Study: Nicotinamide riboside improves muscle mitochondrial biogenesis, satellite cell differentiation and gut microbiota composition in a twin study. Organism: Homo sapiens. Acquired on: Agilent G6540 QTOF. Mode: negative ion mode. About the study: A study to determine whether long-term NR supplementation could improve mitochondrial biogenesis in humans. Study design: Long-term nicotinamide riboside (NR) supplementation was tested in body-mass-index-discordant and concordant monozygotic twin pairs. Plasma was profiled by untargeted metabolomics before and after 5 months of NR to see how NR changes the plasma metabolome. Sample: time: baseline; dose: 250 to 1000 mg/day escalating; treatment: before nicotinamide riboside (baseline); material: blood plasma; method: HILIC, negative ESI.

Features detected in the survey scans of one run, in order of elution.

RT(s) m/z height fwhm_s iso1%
357 536.999 8.1e2 24 -
357 531.001 1.0e3 4 -
357 372.998 8.6e2 6 -
357 424.992 8.0e2 11 -
358 454.999 8.6e2 4 -
358 247.002 8.3e2 12 -
358 297.000 8.2e2 9 -
359 352.990 8.8e2 10 -
359 597.000 8.7e2 25 -
359 344.983 9.9e2 12 -
360 519.001 8.4e2 9 -
361 423.000 9.8e2 15 -
361 296.997 8.9e2 31 -
361 581.003 8.0e2 7 -
362 485.000 9.3e2 9 -
362 292.986 9.4e2 16 -
362 442.992 8.9e2 8 -
362 302.994 8.8e2 6 -
363 408.993 1.1e3 34 -
363 390.995 9.9e2 7 -
363 248.964 9.1e2 15 -
363 416.992 8.7e2 7 -
363 530.997 8.7e2 15 -
363 535.000 8.5e2 13 -
363 360.993 8.1e2 18 -
363 769.002 8.1e2 20 -
364 352.984 9.7e2 6 -
364 588.995 9.4e2 6 -
364 186.104 8.4e2 33 -
364 659.004 8.4e2 23 -
364 562.998 8.4e2 34 -
364 498.999 8.2e2 13 -
364 134.865 7.9e2 20 -
364 366.995 1.0e3 16 -
364 346.991 9.6e2 9 -
364 274.992 9.3e2 6 -
365 302.988 8.2e2 4 -
365 488.996 9.7e2 13 -
365 566.996 8.8e2 18 -
366 522.999 9.1e2 21 -
367 400.992 8.6e2 10 -
367 318.986 1.1e3 12 -
367 549.002 1.0e3 13 -
367 368.987 9.2e2 6 -
368 585.000 8.5e2 4 -
368 610.993 7.9e2 9 -
368 564.999 8.6e2 62 -
368 388.991 8.3e2 8 -
369 472.996 8.9e2 15 -
370 544.995 1.0e3 7 -
370 490.996 1.0e3 87 -
370 577.002 8.7e2 3 -
371 588.996 1.0e3 13 -
371 496.999 8.9e2 20 -
371 259.002 8.7e2 23 -
371 482.996 7.9e2 14 -
372 861.014 9.0e2 10 -
372 619.000 8.9e2 6 -
372 341.001 9.2e2 10 -
372 450.999 8.1e2 6 -
372 484.996 7.9e2 6 -
373 546.999 8.1e2 35 -
373 590.995 8.2e2 23 -
374 432.998 9.8e2 13 -
374 334.993 9.1e2 21 -
374 672.998 8.0e2 23 -
375 368.998 9.5e2 5 -
375 444.993 7.9e2 32 -
375 170.990 1.1e3 3 -
375 332.998 1.0e3 8 -
375 320.995 7.9e2 12 -
376 336.994 1.0e3 16 -
376 500.999 1.0e3 9 -
376 434.996 9.7e2 9 -
376 641.002 9.5e2 9 -
376 306.994 9.5e2 20 -
376 388.996 9.1e2 18 -
376 516.997 9.1e2 40 -
376 729.001 9.1e2 9 -
376 316.995 8.9e2 5 -
376 284.999 8.9e2 13 -
376 701.006 8.6e2 11 -
376 604.997 8.6e2 12 -
376 456.989 8.3e2 10 -
376 268.985 1.0e3 7 -
376 422.999 9.6e2 14 -
376 559.004 8.9e2 4 -
376 286.992 8.5e2 5 -
376 757.008 8.1e2 7 -
376 879.002 8.0e2 17 -
376 669.006 8.0e2 23 -
376 550.994 7.8e2 17 -
376 127.051 7.8e2 3 -
377 416.999 9.3e2 45 -
377 494.987 8.1e2 12 -
377 571.003 8.0e2 13 -
378 488.996 9.1e2 17 -
378 366.997 8.6e2 10 -
378 544.989 8.3e2 9 -
378 322.996 8.1e2 41 -
378 502.994 1.1e3 15 -
378 450.992 8.2e2 22 -
378 819.004 8.0e2 12 -
379 376.990 1.2e3 72 -
379 386.991 8.8e2 6 -
379 430.994 8.5e2 9 -
379 446.998 8.2e2 17 -
379 420.993 8.0e2 7 -
379 561.000 9.3e2 28 -
379 344.990 8.7e2 4 -
379 646.999 7.9e2 33 -
379 340.995 7.9e2 8 -
379 596.996 7.8e2 7 -
380 426.989 8.6e2 7 -
380 632.999 7.9e2 23 -
381 610.996 9.1e2 20 -
381 487.000 9.1e2 12 -
381 699.004 9.0e2 52 -
381 676.999 8.0e2 3 -
381 470.994 9.2e2 6 -
381 448.999 9.0e2 20 -
381 508.995 8.5e2 20 -
381 250.995 8.1e2 12 -
382 372.993 9.7e2 14 -
382 392.992 9.4e2 16 -
382 617.002 8.6e2 47 -
382 352.992 8.6e2 20 -
382 687.001 8.5e2 10 68
383 711.000 8.7e2 8 -
383 714.999 8.2e2 12 -
383 188.982 8.1e2 6 -
383 713.998 9.3e2 9 -
383 1080.993 8.2e2 10 -
383 1057.991 7.9e2 9 -
384 1383.028 1.1e3 5 -
384 711.990 1.1e3 9 -
384 428.995 1.1e3 17 -
384 342.998 9.8e2 9 -
384 1058.000 9.6e2 8 -
384 300.007 8.6e2 9 -
384 270.985 8.3e2 4 -
384 1405.013 7.8e2 7 62
384 1033.990 9.6e2 26 -
384 651.005 8.8e2 10 -
384 438.999 8.6e2 10 -
384 290.993 8.0e2 9 -
384 523.003 7.9e2 5 -
385 1035.011 9.4e2 10 -
386 346.000 1.1e3 6 -
386 360.995 9.2e2 23 -
386 584.996 9.0e2 15 -
386 280.987 8.8e2 7 -
386 324.993 8.4e2 31 -
387 406.995 1.1e3 42 -
387 468.995 9.4e2 17 -
387 346.993 9.2e2 17 -
387 734.989 8.0e2 13 -
387 364.990 8.4e2 15 -
387 370.997 8.3e2 7 -
387 418.995 8.2e2 11 -
388 113.989 9.6e2 6 -
388 334.995 8.7e2 17 -
388 510.999 8.3e2 12 -
388 693.005 7.9e2 12 -
389 504.999 9.0e2 18 -
389 573.003 8.8e2 6 -
389 456.998 9.4e2 9 -
390 496.999 8.9e2 14 -
390 326.994 8.9e2 6 -
390 470.995 1.0e3 17 -
390 146.045 9.6e2 2 -
391 522.996 8.8e2 18 -
391 719.004 8.4e2 54 -
391 444.992 8.3e2 18 -
392 394.988 8.8e2 18 -
392 408.990 8.6e2 9 -
392 368.993 8.6e2 4 -
392 472.996 8.4e2 13 -
392 441.002 7.9e2 6 -
393 294.985 1.2e3 29 -
393 356.996 1.1e3 20 -
393 338.997 8.6e2 10 -
393 726.999 8.4e2 26 -
394 382.994 8.7e2 6 -
396 566.998 9.1e2 20 -
396 466.997 8.3e2 31 -
396 486.991 8.0e2 10 -
396 637.003 7.9e2 9 -
397 538.995 9.4e2 28 -
397 530.999 8.9e2 9 -
397 455.002 9.1e2 9 -
397 326.994 9.0e2 4 -
398 505.001 1.1e3 8 -
398 372.996 8.0e2 6 -
398 306.999 1.0e3 7 -
398 551.000 8.7e2 4 -
398 567.002 8.0e2 13 -
398 521.000 8.0e2 20 -
399 593.002 8.2e2 22 -
399 230.990 8.0e2 17 -
400 548.999 8.5e2 25 -
400 623.000 8.0e2 37 -
400 500.990 1.1e3 28 -
400 557.002 9.5e2 8 -
400 368.990 8.2e2 9 -
400 383.000 8.1e2 5 -
401 605.000 8.0e2 12 -
401 452.998 7.8e2 17 -
402 535.001 9.3e2 7 -
402 730.996 9.2e2 8 -
402 665.002 9.0e2 38 -
402 476.994 8.7e2 11 -
403 456.996 8.9e2 7 -
405 432.993 9.3e2 9 -
405 342.998 8.1e2 8 -
405 440.996 1.0e3 70 -
405 439.000 9.3e2 9 -
405 779.011 8.0e2 18 -
406 396.993 1.1e3 8 -
406 390.996 8.3e2 17 -
406 180.989 1.0e3 3 -
406 352.989 9.1e2 7 -
406 324.995 7.9e2 6 -
406 430.993 7.8e2 25 -
408 508.996 9.5e2 10 -
408 526.999 8.7e2 8 -
408 429.000 8.6e2 5 -
408 344.991 8.3e2 6 -
408 599.001 8.0e2 29 -
408 420.990 1.1e3 5 -
408 314.991 9.5e2 95 -
408 456.991 9.0e2 7 -
408 366.987 8.1e2 2 -
408 384.996 8.0e2 23 -
409 586.998 8.0e2 31 -
409 318.986 1.1e3 46 -
409 368.995 1.0e3 4 -
410 505.004 9.8e2 15 -
410 408.994 9.5e2 27 -
410 318.988 9.4e2 6 -
410 612.991 8.9e2 4 -
410 466.997 8.4e2 14 -
410 338.994 7.8e2 5 -
411 632.998 9.1e2 14 -
411 729.003 7.8e2 15 -
411 320.996 9.9e2 10 -
411 288.996 7.8e2 6 -
412 422.995 8.2e2 7 -
412 520.996 8.1e2 34 -
413 400.996 8.9e2 9 -
413 434.996 8.8e2 15 -
413 540.991 8.7e2 24 -
413 518.994 8.6e2 16 -
413 294.985 8.5e2 8 -
414 300.996 9.5e2 4 -
414 458.993 9.6e2 29 -
414 300.993 9.3e2 32 -
415 478.996 9.0e2 20 -
416 378.997 8.2e2 18 -
416 640.998 8.0e2 20 -
416 400.993 1.0e3 12 -
416 482.998 1.0e3 13 -
416 582.998 1.0e3 11 -
416 787.007 9.6e2 5 -
417 414.996 8.5e2 9 -
417 420.996 8.3e2 31 -
417 588.998 7.9e2 35 -
417 423.002 9.5e2 11 -
417 390.999 8.7e2 18 -
417 306.995 8.5e2 14 -
417 488.994 8.4e2 18 -
417 567.000 7.9e2 23 -
417 538.999 7.8e2 17 -
418 406.992 8.4e2 13 -
419 324.992 1.1e3 51 -
419 338.989 1.0e3 5 -
419 511.000 9.5e2 10 -
419 412.996 8.5e2 22 -
419 736.998 8.3e2 3 -
419 681.000 8.0e2 7 -
419 484.996 8.0e2 6 -
419 401.001 7.8e2 5 -
420 368.990 8.7e2 13 -
420 549.000 8.6e2 23 -
420 572.996 7.9e2 34 -
421 344.994 1.1e3 4 -
421 350.992 1.0e3 10 -
421 462.991 9.9e2 13 -
421 372.999 8.2e2 20 -
422 467.005 9.8e2 9 -
422 552.998 9.7e2 24 -
422 396.992 9.8e2 6 -
422 356.993 9.6e2 7 -
422 542.991 8.4e2 4 -
422 529.000 8.1e2 15 -
423 468.998 8.7e2 15 -
423 456.995 9.1e2 19 -
423 336.992 8.0e2 33 -
424 418.995 9.9e2 10 -
424 450.996 9.1e2 2 -
425 366.994 8.3e2 13 -
427 356.996 1.2e3 30 -
427 582.998 8.3e2 24 -
427 347.001 7.9e2 6 -
427 248.961 8.2e2 13 -
428 294.985 1.1e3 33 -
428 524.996 8.9e2 20 -
428 500.997 8.9e2 17 -
428 475.001 8.6e2 4 -
428 408.996 9.8e2 14 -
428 843.008 9.7e2 5 -
428 608.996 8.7e2 17 -
428 582.991 8.0e2 7 -
429 472.999 9.2e2 29 -
429 423.000 8.4e2 10 -
430 540.993 9.7e2 15 -
430 362.990 8.3e2 6 -
430 466.995 8.3e2 6 -
430 259.001 8.1e2 13 -
430 626.996 8.0e2 24 -
430 506.993 7.8e2 13 -
430 581.000 9.1e2 23 -
430 512.997 8.4e2 27 -
431 426.989 8.6e2 10 -
431 627.002 8.5e2 26 -
431 625.002 9.1e2 18 -
431 332.999 7.8e2 8 -
432 458.990 8.6e2 4 -
432 486.993 8.0e2 22 -
433 94.995 7.9e2 8 -
433 256.988 7.8e2 20 -
433 307.000 8.9e2 20 -
433 669.003 7.9e2 18 -
434 342.986 1.0e3 7 -
434 338.995 7.9e2 41 -
434 396.990 9.1e2 10 -
434 480.992 9.0e2 12 -
434 468.992 8.9e2 11 -
434 591.000 8.2e2 4 -
434 470.995 8.2e2 33 -
435 508.989 9.8e2 7 -
435 456.992 8.9e2 15 -
436 274.995 8.0e2 13 -
436 470.993 8.6e2 12 -
436 226.994 8.2e2 40 -
436 408.993 8.1e2 4 -
437 833.000 8.1e2 7 -
438 391.000 1.1e3 13 -
438 557.003 8.4e2 6 -
438 406.995 8.4e2 22 -
438 691.001 8.0e2 9 -
439 482.997 9.1e2 12 -
439 334.994 8.5e2 12 -
439 423.005 9.8e2 6 -
439 372.997 8.5e2 10 -
441 605.001 1.0e3 12 -
441 526.990 9.4e2 7 -
441 717.005 7.9e2 8 -
441 637.007 8.3e2 9 -
442 859.002 8.7e2 10 -
443 502.993 9.0e2 23 -
443 298.994 8.0e2 15 -
444 468.998 8.5e2 15 -
444 318.986 9.7e2 12 -
444 416.997 9.7e2 15 -
444 436.996 8.8e2 6 -
444 400.997 8.3e2 7 -
445 400.990 9.4e2 14 -
445 432.997 8.4e2 25 -
445 394.992 8.0e2 4 -
446 390.999 9.6e2 11 -
446 362.993 9.1e2 4 -
446 540.999 8.8e2 7 -
446 332.997 8.4e2 11 -
446 558.996 8.3e2 41 -
447 186.104 1.1e3 7 -
447 622.998 8.0e2 13 -
447 300.992 1.0e3 5 -
448 424.989 1.0e3 10 -
448 506.992 9.3e2 8 -
448 498.996 8.3e2 20 -
448 321.001 8.2e2 8 -
449 348.992 8.1e2 10 -
449 466.998 7.9e2 11 -
450 438.991 9.4e2 4 -
450 482.993 8.0e2 8 -
451 408.993 1.0e3 24 -
452 352.996 1.1e3 5 -
452 134.865 9.3e2 12 -
452 555.005 8.0e2 6 -
452 567.002 8.2e2 5 -
454 480.992 9.4e2 11 -
454 246.960 8.9e2 7 -
455 470.997 8.3e2 15 -
455 132.868 7.8e2 12 -
456 160.842 9.6e2 10 -
456 162.839 9.3e2 7 -
456 483.000 8.9e2 6 -
456 434.995 8.2e2 31 -
456 566.996 8.1e2 22 -
